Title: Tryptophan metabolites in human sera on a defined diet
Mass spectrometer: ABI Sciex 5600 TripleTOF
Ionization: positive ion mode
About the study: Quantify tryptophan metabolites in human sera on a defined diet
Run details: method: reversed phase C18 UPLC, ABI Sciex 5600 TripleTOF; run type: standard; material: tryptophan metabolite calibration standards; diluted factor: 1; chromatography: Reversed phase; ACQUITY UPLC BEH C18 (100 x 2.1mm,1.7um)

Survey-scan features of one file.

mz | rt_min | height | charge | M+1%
79.006 | 6.90 | 9.4e1 | - | -
124.051 | 6.90 | 8.2e1 | - | -
87.051 | 6.90 | 7.8e1 | - | -
64.002 | 6.94 | 1.1e2 | - | -
130.098 | 6.94 | 1.0e2 | - | -
81.076 | 6.94 | 8.8e1 | - | -
113.071 | 6.94 | 7.2e1 | - | -
97.073 | 6.94 | 7.0e1 | - | -
125.107 | 6.94 | 6.2e1 | - | -
81.023 | 6.94 | 5.6e1 | - | -
115.063 | 6.94 | 5.1e1 | - | -
99.090 | 6.94 | 4.7e1 | - | -
95.058 | 6.94 | 4.3e1 | - | -
128.121 | 6.94 | 4.2e1 | - | -
152.083 | 6.98 | 2.4e2 | - | -
129.984 | 6.98 | 2.4e2 | - | -
186.005 | 6.98 | 2.3e2 | - | -
114.101 | 6.98 | 2.3e2 | - | -
181.952 | 6.98 | 2.3e2 | - | -
179.128 | 6.98 | 2.3e2 | - | -
155.098 | 6.98 | 2.1e2 | - | -
153.071 | 6.98 | 2.1e2 | - | -
133.942 | 6.98 | 1.9e2 | - | -
111.972 | 6.98 | 1.9e2 | - | -
135.958 | 6.98 | 1.8e2 | - | -
158.170 | 6.98 | 1.8e2 | - | -
129.065 | 6.98 | 1.8e2 | - | -
214.922 | 6.98 | 1.8e2 | - | -
143.950 | 6.98 | 1.8e2 | - | -
245.884 | 6.98 | 1.8e2 | - | -
157.101 | 6.98 | 1.7e2 | - | -
158.133 | 6.98 | 1.7e2 | - | -
113.949 | 6.98 | 1.7e2 | - | -
143.097 | 6.98 | 1.6e2 | - | -
209.967 | 6.98 | 1.6e2 | - | -
132.079 | 6.98 | 1.6e2 | - | -
127.973 | 6.98 | 1.5e2 | - | -
123.093 | 6.98 | 1.5e2 | - | -
383.346 | 6.98 | 1.5e2 | - | -
102.100 | 6.98 | 1.5e2 | - | -
143.048 | 6.98 | 1.5e2 | - | -
148.990 | 6.98 | 1.4e2 | - | -
147.966 | 6.98 | 1.4e2 | - | -
163.958 | 6.98 | 1.4e2 | - | -
163.092 | 6.98 | 1.4e2 | - | -
235.021 | 6.98 | 1.4e2 | - | -
84.051 | 6.98 | 1.4e2 | - | -
145.065 | 6.98 | 1.4e2 | - | -
141.083 | 6.98 | 1.3e2 | - | -
110.019 | 6.98 | 1.3e2 | - | -
174.097 | 6.98 | 1.3e2 | - | -
105.963 | 6.98 | 1.3e2 | - | -
121.112 | 6.98 | 1.3e2 | - | -
122.092 | 6.98 | 1.2e2 | - | -
111.090 | 6.98 | 1.2e2 | - | -
218.132 | 6.98 | 1.2e2 | - | -
112.087 | 6.98 | 1.2e2 | - | -
102.022 | 6.98 | 1.2e2 | - | -
197.932 | 6.98 | 1.1e2 | - | -
174.001 | 6.98 | 1.1e2 | - | -
100.941 | 6.98 | 1.1e2 | - | -
104.963 | 6.98 | 1.1e2 | - | -
234.120 | 6.98 | 1.1e2 | - | -
86.067 | 6.98 | 1.1e2 | - | -
207.972 | 6.98 | 1.1e2 | - | -
132.017 | 6.98 | 1.0e2 | - | -
109.074 | 6.98 | 1.0e2 | - | -
144.080 | 6.98 | 1.0e2 | - | -
158.095 | 6.98 | 1.0e2 | - | -
225.284 | 6.98 | 1.0e2 | - | -
241.096 | 6.98 | 9.8e1 | - | -
187.943 | 6.98 | 8.7e1 | - | -
243.149 | 6.98 | 8.2e1 | - | -
96.669 | 6.98 | 8.1e1 | - | -
138.069 | 6.98 | 7.8e1 | - | -
108.053 | 6.98 | 7.5e1 | - | -
180.125 | 6.98 | 7.3e1 | - | -
154.106 | 6.98 | 7.3e1 | - | -
175.057 | 6.98 | 6.0e1 | - | -
224.098 | 6.98 | 5.4e1 | - | -
95.961 | 6.98 | 5.3e1 | - | -
113.044 | 7.02 | 1.1e2 | - | -
148.950 | 7.02 | 9.8e1 | - | -
101.067 | 7.02 | 8.2e1 | - | -
163.129 | 7.02 | 7.6e1 | - | -
56.015 | 7.02 | 6.0e1 | - | -
159.130 | 7.02 | 5.7e1 | - | -
116.081 | 7.02 | 5.4e1 | - | -
77.946 | 7.02 | 4.8e1 | - | -
199.190 | 7.02 | 4.5e1 | - | -
162.989 | 7.02 | 4.1e1 | - | -
144.998 | 7.06 | 1.1e2 | - | -
150.092 | 7.06 | 5.5e1 | - | -
213.135 | 7.09 | 9.0e1 | - | -
185.113 | 7.09 | 8.8e1 | - | -
213.947 | 7.09 | 7.6e1 | - | -
135.092 | 7.09 | 5.9e1 | - | -
191.125 | 7.13 | 1.8e2 | - | -
200.096 | 7.13 | 1.5e2 | - | -
131.129 | 7.13 | 1.3e2 | - | -
197.147 | 7.13 | 1.1e2 | - | -
123.109 | 7.13 | 1.0e2 | - | -
235.234 | 7.13 | 9.5e1 | - | -
85.035 | 7.13 | 6.8e1 | - | -
76.938 | 7.13 | 6.5e1 | - | -
101.949 | 7.21 | 2.2e2 | - | -
279.193 | 7.21 | 2.1e2 | - | -
107.960 | 7.21 | 2.0e2 | - | -
195.144 | 7.21 | 2.0e2 | - | -
241.133 | 7.21 | 1.9e2 | - | -
178.104 | 7.21 | 1.9e2 | - | -
220.206 | 7.21 | 1.9e2 | - | -
126.068 | 7.21 | 1.7e2 | - | -
223.933 | 7.21 | 1.7e2 | - | -
358.246 | 7.21 | 1.6e2 | - | -
212.905 | 7.21 | 1.6e2 | - | -
383.340 | 7.21 | 1.4e2 | - | -
313.180 | 7.21 | 1.4e2 | - | -
144.011 | 7.21 | 1.3e2 | - | -
327.120 | 7.21 | 1.3e2 | - | -
111.089 | 7.21 | 1.3e2 | - | -
96.670 | 7.21 | 1.1e2 | - | -
105.079 | 7.21 | 1.1e2 | - | -
237.139 | 7.21 | 1.0e2 | - | -
156.117 | 7.21 | 9.7e1 | - | -
201.031 | 7.21 | 9.4e1 | - | -
119.099 | 7.21 | 8.9e1 | - | -
185.944 | 7.21 | 8.6e1 | - | -
198.143 | 7.21 | 7.8e1 | - | -
210.960 | 7.21 | 7.5e1 | - | -
151.093 | 7.21 | 7.2e1 | - | -
246.890 | 7.25 | 1.0e2 | - | -
243.994 | 7.25 | 6.7e1 | - | -
118.974 | 7.25 | 4.5e1 | - | -
153.143 | 7.29 | 1.0e2 | - | -
153.074 | 7.29 | 1.0e2 | - | -
144.995 | 7.29 | 9.2e1 | - | -
139.978 | 7.29 | 7.5e1 | - | -
200.118 | 7.32 | 9.2e1 | - | -
129.081 | 7.36 | 2.0e2 | - | -
133.941 | 7.36 | 2.0e2 | - | -
392.341 | 7.36 | 1.9e2 | - | -
193.143 | 7.36 | 1.9e2 | - | -
372.147 | 7.36 | 1.8e2 | - | -
211.129 | 7.36 | 1.8e2 | - | -
223.125 | 7.36 | 1.8e2 | - | -
127.985 | 7.36 | 1.6e2 | - | -
176.992 | 7.36 | 1.6e2 | - | -
84.952 | 7.36 | 1.5e2 | - | -
167.125 | 7.36 | 1.5e2 | - | -
271.184 | 7.36 | 1.4e2 | - | -
241.911 | 7.36 | 1.4e2 | - | -
239.265 | 7.36 | 1.2e2 | - | -
207.122 | 7.36 | 1.2e2 | - | -
167.088 | 7.36 | 1.1e2 | - | -
206.047 | 7.36 | 1.1e2 | - | -
100.120 | 7.36 | 1.0e2 | - | -
253.983 | 7.36 | 1.0e2 | - | -
127.124 | 7.36 | 1.0e2 | - | -
255.264 | 7.36 | 9.4e1 | - | -
124.052 | 7.36 | 9.1e1 | - | -
209.970 | 7.36 | 9.0e1 | - | -
132.015 | 7.36 | 8.6e1 | - | -
177.110 | 7.36 | 8.2e1 | - | -
131.943 | 7.36 | 6.7e1 | - | -
137.108 | 7.36 | 6.1e1 | - | -
145.050 | 7.36 | 5.9e1 | - | -
271.297 | 7.40 | 8.6e1 | - | -
104.966 | 7.40 | 5.9e1 | - | -
114.067 | 7.40 | 4.6e1 | - | -
125.107 | 7.44 | 1.0e2 | - | -
131.999 | 7.44 | 8.2e1 | - | -
143.006 | 7.48 | 7.6e1 | - | -
81.023 | 7.48 | 4.8e1 | - | -
221.140 | 7.52 | 1.9e2 | - | -
215.150 | 7.52 | 1.5e2 | - | -
211.118 | 7.52 | 1.4e2 | - | -
166.105 | 7.52 | 1.0e2 | - | -
135.941 | 7.52 | 9.0e1 | - | -
384.347 | 7.52 | 8.5e1 | - | -
181.106 | 7.52 | 8.4e1 | - | -
138.068 | 7.52 | 8.0e1 | - | -
197.139 | 7.52 | 7.8e1 | - | -
121.075 | 7.52 | 7.5e1 | - | -
127.972 | 7.55 | 9.9e1 | - | -
215.996 | 7.55 | 9.5e1 | - | -
133.040 | 7.55 | 6.5e1 | - | -
70.070 | 7.55 | 5.7e1 | - | -
88.083 | 7.55 | 5.1e1 | - | -
139.089 | 7.59 | 8.4e1 | - | -
56.053 | 7.63 | 1.6e2 | - | -
186.005 | 7.63 | 8.9e1 | - | -
137.075 | 7.63 | 7.9e1 | - | -
143.096 | 7.63 | 7.9e1 | - | -
158.133 | 7.63 | 7.7e1 | - | -
74.065 | 7.63 | 7.0e1 | - | -
81.058 | 7.63 | 4.3e1 | - | -
259.922 | 7.67 | 2.4e2 | - | -
115.949 | 7.67 | 2.2e2 | - | -
129.081 | 7.67 | 1.9e2 | - | -
163.959 | 7.67 | 1.7e2 | - | -
129.966 | 7.67 | 1.6e2 | - | -
235.235 | 7.67 | 1.1e2 | - | -
144.998 | 7.67 | 1.1e2 | - | -
185.947 | 7.67 | 1.0e2 | - | -
123.108 | 7.67 | 9.9e1 | - | -
172.117 | 7.67 | 7.5e1 | - | -
156.082 | 7.67 | 7.2e1 | - | -
197.982 | 7.67 | 5.4e1 | - | -
87.931 | 7.67 | 4.8e1 | - | -
85.001 | 7.71 | 1.3e2 | - | -
59.053 | 7.71 | 1.2e2 | - | -
79.005 | 7.71 | 1.0e2 | - | -
68.998 | 7.71 | 9.4e1 | - | -
57.938 | 7.71 | 7.2e1 | - | -
122.975 | 7.75 | 2.4e2 | - | -
149.108 | 7.75 | 2.3e2 | - | -
131.964 | 7.75 | 2.3e2 | - | -
218.953 | 7.75 | 2.0e2 | - | -
101.068 | 7.75 | 2.0e2 | - | -
140.976 | 7.75 | 2.0e2 | - | -
91.061 | 7.75 | 1.9e2 | - | -
96.052 | 7.75 | 1.9e2 | - | -
100.084 | 7.75 | 1.8e2 | - | -
151.938 | 7.75 | 1.7e2 | - | -
94.073 | 7.75 | 1.6e2 | - | -
158.018 | 7.75 | 1.5e2 | - | -
271.295 | 7.75 | 1.5e2 | - | -
174.132 | 7.75 | 1.4e2 | - | -
125.998 | 7.75 | 1.4e2 | - | -
204.162 | 7.75 | 1.3e2 | - | -
177.146 | 7.75 | 1.2e2 | - | -
371.366 | 7.75 | 1.2e2 | - | -
121.039 | 7.75 | 1.2e2 | - | -
209.141 | 7.75 | 1.1e2 | - | -
113.044 | 7.75 | 9.6e1 | - | -
111.125 | 7.75 | 9.6e1 | - | -
109.074 | 7.75 | 9.5e1 | - | -
327.122 | 7.75 | 8.2e1 | - | -
104.080 | 7.75 | 7.7e1 | - | -
102.064 | 7.75 | 4.6e1 | - | -
98.992 | 7.78 | 1.4e2 | - | -
126.067 | 7.78 | 1.1e2 | - | -
128.082 | 7.78 | 9.7e1 | - | -
255.155 | 7.78 | 9.7e1 | - | -
98.069 | 7.78 | 8.2e1 | - | -
138.993 | 7.82 | 2.4e2 | - | -
170.115 | 7.82 | 2.3e2 | - | -
176.994 | 7.82 | 2.3e2 | - | -
209.103 | 7.82 | 2.3e2 | - | -
169.140 | 7.82 | 2.2e2 | - | -
138.001 | 7.82 | 2.2e2 | - | -
182.982 | 7.82 | 2.2e2 | - | -
235.125 | 7.82 | 2.1e2 | - | -
132.078 | 7.82 | 2.1e2 | - | -
221.178 | 7.82 | 2.0e2 | - | -
223.121 | 7.82 | 2.0e2 | - | -
253.939 | 7.82 | 1.9e2 | - | -
107.094 | 7.82 | 1.9e2 | - | -
196.935 | 7.82 | 1.8e2 | - | -
211.131 | 7.82 | 1.8e2 | - | -
205.083 | 7.82 | 1.8e2 | - | -
227.165 | 7.82 | 1.8e2 | - | -
241.913 | 7.82 | 1.8e2 | - | -
175.056 | 7.82 | 1.7e2 | - | -
147.128 | 7.82 | 1.6e2 | - | -
229.242 | 7.82 | 1.6e2 | - | -
184.905 | 7.82 | 1.5e2 | - | -
169.108 | 7.82 | 1.5e2 | - | -
186.242 | 7.82 | 1.5e2 | - | -
171.098 | 7.82 | 1.5e2 | - | -
217.184 | 7.82 | 1.5e2 | - | -
141.106 | 7.82 | 1.4e2 | - | -
243.151 | 7.82 | 1.4e2 | - | -
183.123 | 7.82 | 1.4e2 | - | -
121.112 | 7.82 | 1.4e2 | - | -
184.982 | 7.82 | 1.4e2 | - | -
209.967 | 7.82 | 1.3e2 | - | -
247.920 | 7.82 | 1.3e2 | - | -
195.123 | 7.82 | 1.3e2 | - | -
157.100 | 7.82 | 1.2e2 | - | -
141.997 | 7.82 | 1.2e2 | - | -
195.970 | 7.82 | 1.1e2 | - | -
194.107 | 7.82 | 1.1e2 | - | -
124.051 | 7.82 | 9.5e1 | - | -
161.984 | 7.82 | 9.2e1 | - | -
143.949 | 7.82 | 9.2e1 | - | -
144.011 | 7.82 | 8.7e1 | - | -
128.095 | 7.82 | 8.1e1 | - | -
224.098 | 7.82 | 8.1e1 | - | -
123.128 | 7.82 | 8.0e1 | - | -
135.094 | 7.82 | 7.9e1 | - | -
133.114 | 7.82 | 7.8e1 | - | -
175.130 | 7.82 | 7.1e1 | - | -
223.158 | 7.82 | 6.1e1 | - | -
235.197 | 7.86 | 1.9e2 | - | -
195.142 | 7.86 | 1.7e2 | - | -
206.047 | 7.86 | 1.4e2 | - | -
187.979 | 7.86 | 1.3e2 | - | -
241.135 | 7.86 | 1.3e2 | - | -
279.190 | 7.86 | 9.2e1 | - | -
197.933 | 7.86 | 7.7e1 | - | -
123.092 | 7.90 | 1.7e2 | - | -
358.247 | 7.90 | 1.2e2 | - | -
145.064 | 7.90 | 8.4e1 | - | -
223.195 | 7.90 | 7.2e1 | - | -
88.083 | 7.90 | 4.3e1 | - | -
245.910 | 7.94 | 1.8e2 | - | -
110.019 | 7.94 | 1.2e2 | - | -
258.128 | 7.94 | 1.0e2 | - | -
143.048 | 7.94 | 8.6e1 | - | -
95.962 | 7.94 | 4.2e1 | - | -
96.669 | 7.97 | 7.0e1 | - | -
151.127 | 8.01 | 1.6e2 | - | -
246.890 | 8.01 | 1.2e2 | - | -
132.976 | 8.01 | 1.1e2 | - | -
219.923 | 8.01 | 1.1e2 | - | -
207.123 | 8.01 | 9.8e1 | - | -
234.890 | 8.01 | 9.3e1 | - | -
105.042 | 8.01 | 7.5e1 | - | -
137.978 | 8.01 | 7.1e1 | - | -
149.075 | 8.05 | 1.4e2 | - | -
185.109 | 8.05 | 6.3e1 | - | -
115.088 | 8.05 | 3.4e1 | - | -
237.138 | 8.09 | 1.5e2 | - | -
150.043 | 8.09 | 6.4e1 | - | -
189.146 | 8.09 | 6.1e1 | - | -
113.044 | 8.13 | 5.0e1 | - | -
245.886 | 8.13 | 4.8e1 | - | -
199.121 | 8.21 | 1.4e2 | - | -
121.076 | 8.21 | 6.1e1 | - | -
170.099 | 8.21 | 5.6e1 | - | -
85.001 | 8.28 | 1.2e2 | - | -
53.847 | 8.28 | 1.1e2 | - | -
132.078 | 8.32 | 2.3e2 | - | -
140.001 | 8.32 | 2.1e2 | - | -
220.139 | 8.32 | 2.0e2 | - | -
110.070 | 8.32 | 2.0e2 | - | -
70.997 | 8.32 | 1.9e2 | - | -
144.116 | 8.32 | 1.9e2 | - | -
148.950 | 8.32 | 1.8e2 | - | -
85.947 | 8.32 | 1.8e2 | - | -
108.971 | 8.32 | 1.8e2 | - | -
276.939 | 8.32 | 1.7e2 | - | -
121.112 | 8.32 | 1.7e2 | - | -
113.118 | 8.32 | 1.7e2 | - | -
253.211 | 8.32 | 1.7e2 | - | -
144.995 | 8.32 | 1.6e2 | - | -
165.082 | 8.32 | 1.5e2 | - | -
185.114 | 8.32 | 1.4e2 | - | -
132.015 | 8.32 | 1.4e2 | - | -
81.944 | 8.32 | 1.3e2 | - | -
260.965 | 8.32 | 1.3e2 | - | -
223.196 | 8.32 | 1.3e2 | - | -
143.122 | 8.32 | 1.3e2 | - | -
125.117 | 8.32 | 1.3e2 | - | -
267.018 | 8.32 | 1.2e2 | - | -
126.066 | 8.32 | 1.2e2 | - | -
241.913 | 8.32 | 1.2e2 | - | -
105.078 | 8.32 | 1.1e2 | - | -
87.932 | 8.32 | 1.1e2 | - | -
215.996 | 8.32 | 1.1e2 | - | -
234.891 | 8.32 | 1.0e2 | - | -
68.998 | 8.32 | 9.9e1 | - | -
68.500 | 8.32 | 9.9e1 | - | -
104.080 | 8.32 | 9.2e1 | - | -
120.094 | 8.32 | 9.0e1 | - | -
137.978 | 8.32 | 8.8e1 | - | -
198.169 | 8.32 | 8.4e1 | - | -
108.052 | 8.32 | 7.8e1 | - | -
95.980 | 8.32 | 7.3e1 | - | -
82.020 | 8.32 | 7.1e1 | - | -
217.026 | 8.32 | 6.6e1 | - | -
181.142 | 8.32 | 6.0e1 | - | -
67.032 | 8.32 | 5.5e1 | - | -
70.499 | 8.32 | 3.8e1 | - | -
90.953 | 8.36 | 2.1e2 | - | -
104.964 | 8.36 | 1.3e2 | - | -
115.951 | 8.36 | 1.3e2 | - | -
133.114 | 8.36 | 8.8e1 | - | -
95.093 | 8.36 | 8.7e1 | - | -
218.953 | 8.36 | 8.6e1 | - | -
72.086 | 8.36 | 7.6e1 | - | -
123.111 | 8.36 | 6.1e1 | - | -
88.119 | 8.36 | 4.2e1 | - | -
188.076 | 8.40 | 2.4e2 | - | -
351.349 | 8.40 | 2.4e2 | - | -
181.103 | 8.40 | 2.0e2 | - | -
217.887 | 8.40 | 2.0e2 | - | -
270.314 | 8.40 | 2.0e2 | - | -
191.125 | 8.40 | 2.0e2 | - | -
116.983 | 8.40 | 1.9e2 | - | -
234.119 | 8.40 | 1.9e2 | - | -
212.906 | 8.40 | 1.8e2 | - | -
215.913 | 8.40 | 1.8e2 | - | -
197.938 | 8.40 | 1.8e2 | - | -
102.963 | 8.40 | 1.8e2 | - | -
171.166 | 8.40 | 1.7e2 | - | -
279.192 | 8.40 | 1.7e2 | - | -
225.938 | 8.40 | 1.7e2 | - | -
